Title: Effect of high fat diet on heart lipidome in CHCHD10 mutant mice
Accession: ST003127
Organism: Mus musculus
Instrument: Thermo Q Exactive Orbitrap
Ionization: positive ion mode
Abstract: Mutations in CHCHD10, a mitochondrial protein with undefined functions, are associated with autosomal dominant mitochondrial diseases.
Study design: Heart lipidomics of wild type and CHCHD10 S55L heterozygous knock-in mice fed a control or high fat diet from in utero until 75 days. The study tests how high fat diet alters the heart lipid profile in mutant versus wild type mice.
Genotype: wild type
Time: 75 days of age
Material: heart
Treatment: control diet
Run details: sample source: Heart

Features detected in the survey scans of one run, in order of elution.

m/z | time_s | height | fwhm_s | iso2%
341.3045 | 1393 | 3.6e5 | 20 | -
846.2911 | 1393 | 3.5e5 | 18 | -
468.3888 | 1393 | 2.8e5 | 5 | -
629.5492 | 1394 | 3.8e6 | 22 | -
1032.8337 | 1394 | 2.9e6 | 11 | -
842.7072 | 1394 | 2.7e6 | 9 | -
992.7685 | 1394 | 2.1e6 | 8 | -
682.5966 | 1394 | 7.1e5 | 18 | -
838.6902 | 1394 | 4.7e5 | 7 | -
877.7825 | 1394 | 4.4e5 | 6 | -
710.6633 | 1394 | 4.2e5 | 7 | -
751.5603 | 1394 | 4.0e5 | 10 | -
635.5408 | 1394 | 3.9e5 | 11 | -
934.8411 | 1394 | 3.7e5 | 7 | -
607.5643 | 1394 | 3.7e5 | 19 | -
783.5721 | 1394 | 3.7e5 | 16 | -
684.6483 | 1394 | 3.4e5 | 10 | -
618.6176 | 1394 | 3.1e5 | 7 | -
550.4907 | 1394 | 3.1e5 | 10 | -
837.6163 | 1394 | 3.0e5 | 10 | -
656.5812 | 1394 | 3.0e5 | 13 | -
724.7159 | 1396 | 1.4e6 | 10 | -
868.7906 | 1396 | 1.1e6 | 10 | -
794.6448 | 1396 | 1.1e6 | 10 | -
904.7364 | 1396 | 7.5e5 | 7 | -
948.8547 | 1396 | 7.0e5 | 19 | -
829.7107 | 1396 | 5.3e5 | 17 | -
773.2734 | 1396 | 4.2e5 | 20 | -
614.5710 | 1396 | 4.2e5 | 12 | -
550.6278 | 1396 | 3.3e5 | 20 | -
783.7247 | 1396 | 3.0e5 | 11 | -
797.7403 | 1396 | 3.0e5 | 10 | -
922.3090 | 1396 | 2.8e5 | 6 | -
942.7527 | 1397 | 3.5e6 | 13 | -
838.7472 | 1397 | 1.9e6 | 12 | -
808.7368 | 1397 | 1.5e6 | 10 | 22
834.7528 | 1397 | 1.4e6 | 11 | -
1070.8500 | 1397 | 8.5e5 | 12 | -
997.8649 | 1397 | 7.9e5 | 6 | -
551.5029 | 1397 | 7.2e5 | 16 | -
878.7215 | 1397 | 7.0e5 | 8 | -
908.7912 | 1397 | 6.9e5 | 10 | -
1100.8600 | 1397 | 6.9e5 | 7 | -
743.6149 | 1397 | 6.7e5 | 10 | -
522.5603 | 1397 | 6.1e5 | 7 | -
631.5641 | 1397 | 6.0e5 | 17 | -
493.4244 | 1397 | 5.9e5 | 8 | -
439.3778 | 1397 | 5.9e5 | 10 | -
880.7338 | 1397 | 5.8e5 | 6 | -
1018.7827 | 1397 | 5.6e5 | 12 | -
934.8030 | 1397 | 5.5e5 | 8 | -
834.7157 | 1397 | 4.1e5 | 10 | -
784.5832 | 1397 | 3.7e5 | 16 | -
398.4351 | 1397 | 3.6e5 | 5 | -
467.4086 | 1397 | 3.5e5 | 10 | -
956.8027 | 1397 | 3.5e5 | 6 | -
519.4405 | 1397 | 3.5e5 | 10 | -
657.5826 | 1397 | 3.1e5 | 18 | -
865.7659 | 1398 | 2.9e6 | 31 | -
822.7524 | 1398 | 1.8e6 | 11 | -
848.7678 | 1398 | 1.4e6 | 14 | -
465.3930 | 1398 | 7.6e5 | 7 | -
1023.8819 | 1398 | 6.8e5 | 8 | -
680.6909 | 1398 | 6.2e5 | 8 | -
885.7869 | 1398 | 4.9e5 | 8 | -
491.4089 | 1398 | 3.7e5 | 5 | -
736.0609 | 1398 | 3.5e5 | 10 | -
490.4248 | 1398 | 3.3e5 | 12 | -
1008.8341 | 1399 | 1.7e6 | 12 | -
769.6308 | 1399 | 8.1e5 | 10 | -
945.8269 | 1399 | 3.6e5 | 14 | -
642.6022 | 1399 | 3.5e5 | 18 | -
772.2727 | 1399 | 3.4e5 | 19 | -
832.8821 | 1399 | 2.8e5 | 16 | -
916.7942 | 1400 | 5.5e6 | 20 | -
870.6951 | 1400 | 1.3e6 | 7 | -
338.3410 | 1400 | 9.3e5 | 31 | -
792.5526 | 1400 | 8.5e5 | 26 | -
1059.8509 | 1400 | 7.6e5 | 18 | -
811.6011 | 1400 | 6.5e5 | 28 | -
821.6619 | 1400 | 5.7e5 | 10 | -
750.6959 | 1400 | 4.9e5 | 10 | -
1019.7855 | 1400 | 3.8e5 | 11 | -
606.5524 | 1400 | 3.6e5 | 18 | -
1072.8610 | 1400 | 3.6e5 | 8 | -
1044.7977 | 1400 | 3.5e5 | 8 | -
776.7483 | 1400 | 3.2e5 | 8 | -
636.5545 | 1400 | 3.2e5 | 14 | -
715.6547 | 1400 | 3.0e5 | 10 | -
858.7259 | 1400 | 2.9e5 | 11 | -
837.5206 | 1402 | 4.5e6 | 7 | 10
802.7633 | 1402 | 8.0e5 | 10 | -
941.7962 | 1402 | 5.1e5 | 20 | -
828.7783 | 1402 | 4.1e5 | 11 | -
963.8768 | 1402 | 4.0e5 | 13 | -
764.5213 | 1402 | 3.3e5 | 10 | -
768.7430 | 1402 | 3.2e5 | 8 | -
1046.8502 | 1402 | 2.9e5 | 6 | -
840.7063 | 1403 | 3.6e6 | 16 | -
976.8868 | 1403 | 5.8e5 | 20 | -
689.6432 | 1403 | 4.4e5 | 5 | -
906.8093 | 1403 | 3.6e5 | 8 | -
912.7616 | 1403 | 3.4e5 | 8 | -
724.6801 | 1404 | 1.4e6 | 8 | 15
662.9467 | 1404 | 9.6e5 | 29 | -
942.8072 | 1404 | 7.5e5 | 23 | -
664.7316 | 1404 | 7.4e5 | 8 | -
698.6643 | 1404 | 7.4e5 | 8 | -
632.5278 | 1404 | 7.3e5 | 18 | -
738.7285 | 1404 | 6.0e5 | 10 | -
847.6774 | 1404 | 5.8e5 | 11 | -
412.4506 | 1404 | 5.3e5 | 7 | -
907.7583 | 1404 | 4.7e5 | 14 | -
808.6587 | 1404 | 3.8e5 | 6 | -
663.6274 | 1404 | 3.6e5 | 12 | -
822.6662 | 1404 | 3.5e5 | 11 | -
695.0097 | 1404 | 3.3e5 | 20 | -
886.7460 | 1404 | 3.2e5 | 12 | -
752.6747 | 1405 | 3.2e6 | 11 | -
920.8233 | 1405 | 3.2e6 | 26 | -
1084.8653 | 1405 | 2.4e6 | 10 | 26
946.8405 | 1405 | 1.5e6 | 11 | -
726.6590 | 1405 | 1.1e6 | 14 | -
912.8003 | 1405 | 6.0e5 | 11 | -
665.6428 | 1405 | 5.8e5 | 7 | -
936.7972 | 1405 | 4.7e5 | 5 | -
872.7463 | 1405 | 4.6e5 | 10 | -
953.8328 | 1405 | 4.5e5 | 7 | -
924.7997 | 1405 | 4.3e5 | 7 | -
794.5658 | 1405 | 3.8e5 | 14 | -
694.7054 | 1405 | 3.4e5 | 7 | -
526.4308 | 1405 | 3.4e5 | 17 | -
1002.9021 | 1405 | 3.4e5 | 16 | -
988.8869 | 1405 | 3.1e5 | 17 | -
501.4078 | 1405 | 3.0e5 | 17 | -
692.6596 | 1405 | 3.0e5 | 6 | -
778.6904 | 1406 | 5.3e6 | 11 | -
1020.7987 | 1406 | 1.5e6 | 12 | -
809.6624 | 1406 | 4.5e5 | 7 | -
647.6323 | 1406 | 4.0e5 | 6 | -
738.0576 | 1406 | 3.2e5 | 19 | -
967.8150 | 1406 | 3.0e5 | 12 | -
781.6478 | 1408 | 2.2e6 | 7 | 22
828.7083 | 1408 | 8.0e5 | 8 | -
978.8460 | 1408 | 5.6e5 | 8 | -
910.7856 | 1408 | 5.6e5 | 11 | -
938.8160 | 1408 | 5.5e5 | 8 | -
964.8346 | 1408 | 5.2e5 | 5 | -
923.8430 | 1408 | 5.1e5 | 23 | -
663.9483 | 1408 | 4.1e5 | 22 | -
923.7092 | 1408 | 4.0e5 | 8 | -
950.8148 | 1408 | 3.4e5 | 7 | -
852.7634 | 1408 | 3.4e5 | 16 | -
906.7519 | 1409 | 8.9e5 | 22 | -
949.7245 | 1409 | 6.7e5 | 16 | -
952.8318 | 1409 | 5.9e5 | 8 | -
1028.8624 | 1409 | 5.5e5 | 7 | -
660.9518 | 1409 | 4.5e5 | 16 | -
986.8140 | 1409 | 3.6e5 | 5 | -
515.4239 | 1409 | 3.4e5 | 16 | -
790.7633 | 1409 | 3.3e5 | 11 | -
904.8021 | 1409 | 3.3e5 | 5 | -
712.6788 | 1409 | 3.2e5 | 10 | -
664.9446 | 1409 | 3.2e5 | 18 | -
633.5298 | 1409 | 3.1e5 | 28 | -
1010.8501 | 1410 | 1.1e6 | 7 | -
391.2834 | 1410 | 8.7e5 | 36 | -
1060.8644 | 1410 | 7.7e5 | 8 | -
1025.8954 | 1410 | 6.7e5 | 5 | -
873.6917 | 1410 | 6.3e5 | 13 | -
737.0565 | 1410 | 5.8e5 | 25 | -
1051.9134 | 1410 | 4.5e5 | 8 | -
915.6813 | 1410 | 3.0e5 | 6 | -
984.8347 | 1411 | 5.9e5 | 10 | -
823.7541 | 1412 | 6.0e5 | 6 | -
1036.8644 | 1412 | 5.4e5 | 13 | -
825.7696 | 1412 | 4.9e5 | 11 | -
885.6707 | 1414 | 4.9e6 | 10 | 29
951.7967 | 1414 | 3.5e6 | 10 | -
521.4559 | 1414 | 2.9e6 | 10 | -
836.7680 | 1414 | 2.6e6 | 8 | -
964.8088 | 1414 | 2.5e6 | 10 | -
965.8122 | 1414 | 2.5e6 | 8 | -
603.4396 | 1414 | 2.1e6 | 10 | -
713.5494 | 1414 | 2.0e6 | 8 | -
671.5023 | 1414 | 2.0e6 | 7 | -
535.3775 | 1414 | 2.0e6 | 8 | -
771.6457 | 1414 | 1.9e6 | 8 | -
467.3148 | 1414 | 1.8e6 | 10 | -
591.4400 | 1414 | 1.4e6 | 6 | -
901.6460 | 1414 | 1.2e6 | 6 | -
659.5021 | 1414 | 1.2e6 | 7 | -
523.3776 | 1414 | 1.2e6 | 7 | -
399.2524 | 1414 | 1.0e6 | 11 | -
509.3623 | 1414 | 9.9e5 | 7 | -
455.3145 | 1414 | 8.3e5 | 8 | -
1046.8144 | 1414 | 7.1e5 | 6 | -
831.6640 | 1414 | 6.7e5 | 7 | -
661.9509 | 1414 | 6.3e5 | 26 | -
933.7730 | 1414 | 4.6e5 | 7 | -
331.1899 | 1414 | 2.9e5 | 7 | -
876.7996 | 1415 | 5.4e6 | 11 | 22
918.8087 | 1415 | 5.2e6 | 25 | -
907.7259 | 1415 | 3.9e6 | 8 | -
547.4715 | 1415 | 3.3e6 | 11 | -
797.6638 | 1415 | 3.1e6 | 10 | -
850.7833 | 1415 | 2.2e6 | 11 | -
851.7882 | 1415 | 2.2e6 | 8 | -
645.4873 | 1415 | 1.9e6 | 6 | -
936.7794 | 1415 | 1.8e6 | 8 | -
577.4246 | 1415 | 1.4e6 | 6 | -
493.4241 | 1415 | 1.3e6 | 8 | -
849.7713 | 1415 | 1.2e6 | 7 | -
441.2990 | 1415 | 1.1e6 | 6 | -
739.5647 | 1415 | 9.9e5 | 7 | -
467.4087 | 1415 | 9.4e5 | 5 | -
801.6927 | 1415 | 9.3e5 | 13 | -
727.5648 | 1415 | 8.3e5 | 10 | -
805.7829 | 1415 | 6.1e5 | 8 | -
868.7820 | 1415 | 5.4e5 | 10 | -
575.4085 | 1415 | 3.7e5 | 6 | -
902.8150 | 1416 | 5.7e6 | 12 | -
862.7847 | 1416 | 3.7e6 | 10 | -
573.4869 | 1416 | 2.7e6 | 11 | -
781.6120 | 1416 | 2.0e6 | 10 | -
874.7863 | 1416 | 1.9e6 | 6 | -
886.7821 | 1416 | 1.9e6 | 19 | -
495.4398 | 1416 | 1.4e6 | 6 | -
839.6521 | 1416 | 1.3e6 | 8 | -
767.5971 | 1416 | 7.5e5 | 7 | -
975.7377 | 1416 | 6.9e5 | 11 | -
752.7478 | 1416 | 5.7e5 | 10 | -
811.7539 | 1416 | 3.1e5 | 10 | -
865.5535 | 1417 | 2.0e6 | 7 | -
900.8011 | 1417 | 1.4e6 | 7 | -
519.4402 | 1417 | 9.9e5 | 7 | -
944.8214 | 1417 | 9.1e5 | 8 | -
643.4719 | 1417 | 3.3e5 | 8 | -
928.8303 | 1418 | 5.5e6 | 11 | -
849.6930 | 1418 | 5.4e6 | 12 | -
550.5911 | 1418 | 1.4e6 | 8 | -
891.7822 | 1418 | 1.0e6 | 12 | -
830.7932 | 1418 | 9.0e5 | 6 | -
828.7155 | 1418 | 7.4e5 | 8 | -
866.6686 | 1418 | 4.7e5 | 7 | -
1022.8137 | 1420 | 2.7e6 | 11 | -
549.4867 | 1420 | 1.1e6 | 13 | -
1048.8302 | 1420 | 8.9e5 | 12 | -
824.7673 | 1420 | 7.8e5 | 16 | -
756.6981 | 1420 | 5.7e5 | 7 | -
545.4555 | 1420 | 3.0e5 | 11 | -
980.8623 | 1421 | 5.9e6 | 12 | -
875.7083 | 1421 | 5.2e6 | 13 | -
954.8468 | 1421 | 4.7e6 | 12 | -
914.8151 | 1421 | 3.9e6 | 12 | -
940.8304 | 1421 | 3.5e6 | 12 | -
754.6906 | 1421 | 3.0e6 | 14 | -
879.7411 | 1421 | 1.7e6 | 8 | -
926.8129 | 1421 | 1.5e6 | 10 | -
899.7112 | 1421 | 1.3e6 | 8 | -
891.6834 | 1421 | 1.1e6 | 12 | -
854.7275 | 1421 | 8.3e5 | 6 | -
597.4878 | 1421 | 5.8e5 | 12 | -
618.5129 | 1421 | 5.6e5 | 35 | -
949.8623 | 1421 | 5.3e5 | 5 | -
966.8469 | 1422 | 3.1e6 | 13 | -
912.7984 | 1422 | 2.4e6 | 16 | -
938.8162 | 1422 | 2.0e6 | 12 | -
1004.8637 | 1422 | 2.0e6 | 8 | -
917.6976 | 1422 | 1.6e6 | 12 | -
864.7605 | 1422 | 1.2e6 | 8 | -
978.8450 | 1422 | 1.0e6 | 12 | -
988.8313 | 1422 | 8.8e5 | 11 | -
941.6981 | 1422 | 8.1e5 | 8 | -
571.4719 | 1422 | 5.8e5 | 8 | -
482.4044 | 1422 | 5.5e5 | 29 | -
951.7391 | 1423 | 3.7e6 | 8 | -
1030.8792 | 1423 | 1.7e6 | 8 | -
1016.8625 | 1423 | 1.0e6 | 8 | -
967.7134 | 1423 | 9.1e5 | 10 | -
810.5998 | 1423 | 7.4e5 | 11 | -
663.9478 | 1423 | 4.4e5 | 7 | -
806.5693 | 1423 | 3.8e5 | 8 | -
780.7064 | 1424 | 6.0e6 | 12 | -
926.7283 | 1424 | 2.6e6 | 8 | -
952.8307 | 1424 | 1.6e6 | 8 | -
755.6942 | 1424 | 1.3e6 | 14 | -
409.3822 | 1424 | 6.7e5 | 7 | -
925.7238 | 1426 | 2.7e6 | 11 | -
990.8468 | 1426 | 1.5e6 | 12 | -
939.8183 | 1426 | 1.3e6 | 12 | -
426.4662 | 1426 | 1.1e6 | 8 | -
837.6916 | 1426 | 1.1e6 | 5 | -
989.8336 | 1426 | 7.3e5 | 8 | -
706.6484 | 1426 | 6.4e5 | 10 | -
1056.8926 | 1426 | 4.7e5 | 5 | -
1026.8378 | 1427 | 8.8e5 | 5 | -
963.8155 | 1427 | 6.2e5 | 11 | -
632.5276 | 1427 | 4.6e5 | 10 | -
371.3149 | 1428 | 4.6e6 | 336 | -
934.7835 | 1428 | 1.8e6 | 11 | -
977.7551 | 1428 | 1.1e6 | 12 | -
969.7245 | 1428 | 6.3e5 | 6 | -
1006.8774 | 1429 | 4.5e6 | 7 | -
1024.8310 | 1429 | 3.2e6 | 11 | -
908.7694 | 1429 | 2.4e6 | 12 | -
894.8089 | 1429 | 1.9e6 | 8 | -
960.7990 | 1429 | 8.2e5 | 5 | -
799.6766 | 1430 | 3.6e6 | 7 | -
992.8622 | 1430 | 3.1e6 | 6 | -
920.8230 | 1430 | 2.8e6 | 6 | -
867.6808 | 1430 | 2.6e6 | 14 | -
909.7712 | 1430 | 2.4e6 | 5 | -
911.7848 | 1430 | 2.2e6 | 19 | -
841.6654 | 1430 | 1.9e6 | 11 | -
877.8025 | 1433 | 5.5e6 | 10 | -
1025.8341 | 1433 | 3.2e6 | 10 | -
852.7965 | 1433 | 3.1e6 | 6 | -
495.4400 | 1433 | 2.6e6 | 7 | -
1018.8782 | 1433 | 1.9e6 | 20 | -
523.4715 | 1434 | 4.7e6 | 11 | -
829.7267 | 1434 | 4.6e6 | 10 | -
602.5219 | 1435 | 5.7e6 | 11 | -
914.8143 | 1436 | 4.8e6 | 16 | -
940.8311 | 1436 | 3.5e6 | 18 | -
919.7141 | 1436 | 3.1e6 | 13 | -
600.5056 | 1436 | 3.1e6 | 14 | -
893.6978 | 1436 | 2.8e6 | 11 | -
768.6689 | 1436 | 1.8e6 | 7 | -
928.8317 | 1438 | 5.9e6 | 12 | -
1032.8919 | 1438 | 3.6e6 | 11 | -
939.8098 | 1438 | 2.0e6 | 8 | -
881.7566 | 1439 | 4.1e6 | 8 | -
910.7845 | 1439 | 3.9e6 | 13 | -
855.7413 | 1440 | 5.7e6 | 11 | -
1006.8777 | 1440 | 5.2e6 | 10 | -
953.7539 | 1440 | 4.5e6 | 10 | -
992.8615 | 1440 | 2.8e6 | 8 | -
769.6693 | 1440 | 1.4e6 | 7 | -
625.5177 | 1440 | 5.1e5 | 7 | -
927.7391 | 1441 | 5.0e6 | 8 | -
936.7997 | 1441 | 3.3e6 | 12 | -
1019.8807 | 1441 | 1.6e6 | 8 | -
894.7024 | 1442 | 1.5e6 | 13 | -
391.2835 | 1442 | 9.4e5 | 6 | -
782.7223 | 1444 | 5.5e6 | 11 | -
955.7688 | 1444 | 5.3e6 | 7 | 18
965.8277 | 1444 | 8.5e5 | 6 | -
994.8761 | 1445 | 4.9e6 | 10 | -
1034.9076 | 1445 | 3.8e6 | 7 | -
1021.8952 | 1445 | 1.7e6 | 7 | -
967.8486 | 1445 | 1.6e6 | 7 | -
981.7856 | 1445 | 1.4e6 | 5 | -
1028.8540 | 1445 | 8.6e5 | 5 | -
388.3416 | 1445 | 7.1e5 | 5 | -
1026.8445 | 1446 | 3.5e6 | 13 | -
938.8122 | 1446 | 1.8e6 | 11 | -
962.8139 | 1446 | 1.6e6 | 8 | -
1093.8978 | 1446 | 1.1e6 | 5 | -
766.6904 | 1446 | 8.8e5 | 6 | -
1002.8418 | 1447 | 5.6e6 | 8 | 18
895.7118 | 1447 | 2.0e6 | 7 | -
913.8896 | 1449 | 5.1e6 | 11 | -
869.6973 | 1449 | 2.9e6 | 4 | -
570.5466 | 1450 | 5.6e6 | 11 | -
899.8759 | 1450 | 5.0e6 | 11 | -
884.7758 | 1450 | 3.9e6 | 12 | -
524.4747 | 1450 | 3.5e6 | 10 | -
879.8135 | 1451 | 4.1e6 | 8 | -
831.7434 | 1451 | 4.1e6 | 10 | -
857.7584 | 1453 | 5.9e6 | 12 | -
901.7106 | 1453 | 5.1e6 | 12 | -
961.8887 | 1453 | 4.2e6 | 10 | -
828.7120 | 1453 | 2.1e6 | 18 | -
805.7268 | 1453 | 1.6e6 | 8 | -
832.7432 | 1455 | 3.6e6 | 13 | -
866.8143 | 1455 | 1.6e6 | 16 | -
875.8584 | 1456 | 6.0e6 | 13 | -
883.7724 | 1456 | 4.7e6 | 10 | -
894.8368 | 1456 | 3.4e6 | 12 | -
880.8287 | 1456 | 3.2e6 | 11 | -
935.8712 | 1457 | 3.4e6 | 12 | -
869.6990 | 1457 | 2.5e6 | 10 | -
921.7281 | 1458 | 3.8e6 | 10 | -
938.8147 | 1458 | 2.8e6 | 10 | -
827.7082 | 1459 | 4.1e6 | 19 | -
895.7145 | 1459 | 3.9e6 | 10 | -
955.7703 | 1459 | 2.3e6 | 7 | -
1003.8491 | 1461 | 3.4e6 | 8 | -
1029.8660 | 1461 | 2.1e6 | 8 | -
1034.9106 | 1461 | 1.3e6 | 6 | -
818.7225 | 1461 | 1.1e6 | 8 | -
1010.9086 | 1462 | 4.5e6 | 10 | -
996.8935 | 1462 | 2.9e6 | 8 | -
1037.9276 | 1462 | 2.1e6 | 8 | -
870.7032 | 1462 | 1.4e6 | 6 | -
881.8337 | 1462 | 1.2e6 | 7 | -
974.8134 | 1462 | 8.7e5 | 5 | -
931.7711 | 1463 | 5.8e6 | 8 | -
957.7864 | 1463 | 4.4e6 | 6 | -
